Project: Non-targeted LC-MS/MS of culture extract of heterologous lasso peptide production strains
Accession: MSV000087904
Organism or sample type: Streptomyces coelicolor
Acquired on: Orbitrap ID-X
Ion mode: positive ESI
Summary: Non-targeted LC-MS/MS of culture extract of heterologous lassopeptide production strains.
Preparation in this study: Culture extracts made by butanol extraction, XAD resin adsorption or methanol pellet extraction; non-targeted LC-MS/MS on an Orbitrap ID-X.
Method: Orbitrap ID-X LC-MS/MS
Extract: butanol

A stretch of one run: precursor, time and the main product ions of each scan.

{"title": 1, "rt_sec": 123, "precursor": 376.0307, "ms2": [[129.9915, 4], [169.9865, 12], [170.0228, 20], [172.9735, 7], [185.9815, 6], [189.9762, 6], [203.9918, 100], [213.9763, 21], [231.9869, 81], [239.9918, 21], [240.9998, 28], [258.0023, 6], [300.0130, 10]]}

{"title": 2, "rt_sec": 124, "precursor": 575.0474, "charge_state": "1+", "ms2": [[147.0035, 9], [207.0246, 100], [256.9873, 6], [286.9634, 30], [300.9794, 10], [304.9736, 10], [318.9905, 15], [325.0366, 7], [328.9733, 7], [391.0614, 28], [431.0074, 13], [445.0211, 28], [471.0400, 7], [575.0441, 7]]}

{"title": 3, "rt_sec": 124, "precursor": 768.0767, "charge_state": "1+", "ms2": [[207.0243, 76], [278.9545, 18], [335.9886, 15], [350.0040, 11], [361.9678, 11], [377.9597, 26], [378.0011, 21], [401.9607, 17], [421.9897, 56], [444.9785, 33], [461.9810, 45], [503.9911, 36], [530.0066, 16], [606.0230, 100]]}

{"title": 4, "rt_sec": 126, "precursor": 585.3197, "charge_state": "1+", "ms2": [[115.0864, 15], [166.0863, 53], [198.1236, 12], [226.1190, 100], [247.1113, 17], [341.1823, 67], [369.1808, 9], [370.1808, 11], [385.2038, 7], [386.2066, 18], [387.2081, 18], [427.2039, 11], [441.2197, 11], [469.2141, 20]]}

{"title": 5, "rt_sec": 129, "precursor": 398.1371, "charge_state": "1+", "ms2": [[95.0341, 11], [138.0529, 7], [163.0859, 6], [165.0644, 8], [166.0477, 9], [166.0717, 22], [191.0798, 10], [209.0907, 11], [237.0858, 85], [266.0897, 7], [307.1153, 9], [334.1389, 100], [334.1812, 6], [398.1371, 12]]}

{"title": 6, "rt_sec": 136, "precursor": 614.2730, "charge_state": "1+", "ms2": [[84.0813, 5], [253.0657, 5], [255.0454, 5], [255.0815, 6], [297.0567, 5], [299.0725, 10], [315.0677, 16], [332.0703, 9], [397.1346, 10], [414.1615, 36], [454.1566, 6], [468.1718, 8], [496.1672, 22], [614.2795, 100]]}

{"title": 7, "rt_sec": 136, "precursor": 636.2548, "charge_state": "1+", "ms2": [[123.0939, 5], [137.1241, 6], [249.1248, 7], [319.0372, 11], [321.0540, 19], [337.0496, 16], [356.8575, 5], [393.9254, 7], [458.2503, 6], [536.1608, 10], [636.2618, 100]]}

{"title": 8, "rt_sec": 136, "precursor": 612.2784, "ms2": [[84.0809, 7], [209.0560, 5], [251.0682, 6], [253.0839, 6], [268.0707, 6], [297.0736, 11], [312.0618, 10], [313.0696, 18], [395.1369, 11], [412.1630, 40], [452.1562, 8], [466.1760, 8], [494.1675, 19], [612.2796, 100]]}

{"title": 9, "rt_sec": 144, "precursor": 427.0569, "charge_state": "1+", "ms2": [[220.9896, 4], [245.0135, 21], [250.0160, 9], [263.0239, 22], [290.0114, 17], [291.0190, 100], [309.0294, 12], [319.0139, 7]]}

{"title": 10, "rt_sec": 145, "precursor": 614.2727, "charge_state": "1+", "ms2": [[227.0480, 6], [239.0477, 6], [253.0630, 8], [255.0789, 8], [270.0649, 7], [297.0539, 7], [299.0691, 8], [314.0565, 8], [315.0641, 20], [397.1306, 11], [414.1569, 42], [468.1670, 7], [496.1613, 21], [614.2723, 100]]}

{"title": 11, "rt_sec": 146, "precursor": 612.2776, "ms2": [[251.0723, 7], [253.0512, 6], [253.0853, 6], [257.0563, 6], [279.0662, 8], [295.0617, 6], [313.0717, 15], [353.1538, 6], [353.7171, 5], [395.1373, 8], [412.1658, 48], [466.1750, 8], [494.1745, 20], [612.2841, 100]]}

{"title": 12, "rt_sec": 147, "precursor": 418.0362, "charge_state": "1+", "ms2": [[107.0492, 18], [178.9792, 33], [179.9869, 61], [191.9870, 12], [193.9662, 10], [194.9740, 42], [195.9819, 13], [196.9897, 19], [208.9898, 17], [209.9977, 32], [212.9847, 26], [225.9926, 47], [235.9770, 100], [253.9874, 33]]}

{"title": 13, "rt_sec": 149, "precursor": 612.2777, "ms2": [[251.0681, 10], [253.0490, 7], [253.0830, 10], [268.0709, 6], [279.0636, 7], [297.0755, 8], [312.0613, 8], [313.0701, 24], [395.1369, 13], [412.1629, 46], [452.1575, 8], [466.1748, 10], [494.1689, 23], [612.2795, 100]]}

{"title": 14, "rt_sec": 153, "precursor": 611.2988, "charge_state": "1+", "ms2": [[152.0458, 4], [317.1126, 4], [394.1585, 4], [407.1897, 6], [425.1989, 7], [476.2446, 6], [477.2317, 13], [494.2576, 21], [510.2229, 4], [523.0428, 4], [548.2716, 9], [593.2931, 12], [611.3010, 100]]}

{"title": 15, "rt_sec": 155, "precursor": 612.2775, "ms2": [[84.0813, 6], [235.0360, 7], [237.0533, 5], [253.0452, 5], [253.0853, 5], [268.0695, 7], [297.0753, 8], [312.0614, 7], [313.0709, 17], [395.1352, 8], [412.1640, 25], [452.1618, 6], [494.1672, 20], [612.2847, 100]]}

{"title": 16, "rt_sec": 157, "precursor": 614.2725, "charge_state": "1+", "ms2": [[84.0811, 26], [121.0571, 22], [167.0891, 22], [225.7824, 26], [284.7786, 21], [399.1379, 29], [415.1611, 63], [416.1628, 100], [470.1781, 34], [498.1701, 78]]}

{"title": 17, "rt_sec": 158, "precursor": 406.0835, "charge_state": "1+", "ms2": [[136.9935, 6], [206.9753, 7], [226.0042, 20], [226.0736, 5], [240.0191, 12], [242.0703, 6], [253.9992, 29], [263.9984, 6], [270.0680, 6], [316.0516, 70], [330.0314, 100], [332.0445, 8], [333.0550, 21], [334.0625, 9]]}

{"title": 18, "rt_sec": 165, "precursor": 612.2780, "ms2": [[235.0370, 9], [251.0675, 9], [253.0847, 10], [279.0632, 7], [313.0699, 19], [333.0544, 7], [351.0215, 18], [352.0234, 17], [353.0188, 16], [395.1366, 10], [412.1628, 44], [452.1566, 10], [494.1688, 25], [612.2803, 100]]}

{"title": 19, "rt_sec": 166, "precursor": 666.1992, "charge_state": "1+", "ms2": [[240.0207, 5], [253.9985, 9], [315.0423, 5], [316.0089, 5], [316.0504, 100], [330.0297, 95], [332.0450, 12], [333.0528, 61], [334.0616, 11], [348.0398, 19], [350.0563, 14], [358.0600, 7], [361.0477, 13], [406.0775, 6]]}

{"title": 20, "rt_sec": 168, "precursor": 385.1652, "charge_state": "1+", "ms2": [[120.0112, 6], [126.0219, 5], [138.0219, 100], [164.0376, 16], [194.0482, 8], [212.0589, 21], [230.0695, 8]]}

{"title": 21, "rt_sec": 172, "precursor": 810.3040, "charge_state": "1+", "ms2": [[352.9979, 14], [354.0027, 13], [354.9945, 23], [608.2017, 14], [609.2100, 29], [626.2117, 25], [627.2194, 32], [644.2243, 22], [645.2312, 46], [662.2344, 37], [663.2423, 53], [680.2446, 100], [681.2524, 28], [696.2398, 17]]}

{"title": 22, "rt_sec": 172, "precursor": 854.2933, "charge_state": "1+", "ms2": [[161.0190, 16], [420.9281, 14], [438.9394, 29], [444.9259, 17], [462.9394, 100], [476.9572, 17], [480.9480, 35], [504.9491, 92], [522.9603, 30], [646.2264, 15], [648.3002, 25], [663.2294, 15], [664.2485, 21], [681.2488, 39]]}

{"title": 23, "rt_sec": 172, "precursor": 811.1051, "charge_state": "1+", "ms2": [[276.9460, 14], [345.0085, 82], [354.9926, 100], [370.9885, 13], [373.0037, 52], [374.9833, 11], [386.9841, 11], [388.9990, 20], [416.9937, 44], [432.9893, 11], [435.0043, 41], [436.9835, 17], [450.9985, 15], [478.9933, 52]]}

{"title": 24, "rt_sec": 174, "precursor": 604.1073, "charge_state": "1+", "ms2": [[129.9325, 17], [182.0006, 15], [197.9953, 29], [207.9801, 27], [209.9588, 14], [216.0063, 40], [225.9908, 46], [239.9698, 40], [241.9857, 27], [269.9814, 30], [294.0539, 65], [320.0339, 43], [338.0432, 13], [366.0389, 100]]}

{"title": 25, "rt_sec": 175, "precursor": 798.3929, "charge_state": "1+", "ms2": [[185.1285, 31], [201.1233, 43], [240.0535, 7], [268.0490, 10], [319.2341, 100], [382.1954, 6], [401.2406, 12], [462.1538, 45], [480.1638, 88], [503.3550, 15], [598.2721, 8], [680.2789, 44], [780.3760, 7], [798.3860, 15]]}

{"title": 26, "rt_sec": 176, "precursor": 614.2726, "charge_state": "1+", "ms2": [[84.0803, 16], [255.0767, 18], [271.0682, 16], [299.0693, 29], [300.0713, 19], [315.0630, 46], [316.0669, 37], [333.0675, 17], [398.1322, 24], [414.1557, 55], [415.1594, 100], [469.1683, 23], [496.1654, 16], [497.1643, 67]]}

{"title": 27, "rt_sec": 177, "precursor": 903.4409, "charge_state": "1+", "ms2": [[147.0913, 23], [148.0945, 6], [279.1339, 10], [625.3138, 49], [626.3168, 100], [626.4338, 4], [676.2480, 15]]}

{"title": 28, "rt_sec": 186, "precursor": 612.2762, "ms2": [[235.0362, 6], [251.0670, 8], [253.0832, 8], [268.0693, 6], [295.0576, 6], [297.0735, 8], [312.0602, 8], [313.0682, 17], [395.1350, 11], [412.1612, 40], [452.1555, 7], [466.1716, 7], [494.1665, 23], [612.2775, 100]]}

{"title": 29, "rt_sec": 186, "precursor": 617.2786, "ms2": [[84.0805, 8], [157.0267, 19], [185.0215, 11], [299.0540, 12], [317.0650, 23], [357.1436, 17], [375.1534, 16], [415.1597, 7], [416.1618, 8], [417.1638, 24], [457.1567, 7], [499.1682, 14], [517.1769, 8], [617.2794, 100]]}

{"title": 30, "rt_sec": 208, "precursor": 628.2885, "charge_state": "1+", "ms2": [[267.0782, 11], [269.0943, 12], [284.0804, 9], [295.0729, 9], [311.0681, 9], [313.0842, 11], [328.0705, 9], [329.0788, 17], [411.1461, 11], [428.1718, 44], [454.1504, 8], [482.1806, 9], [510.1769, 22], [628.2880, 100]]}
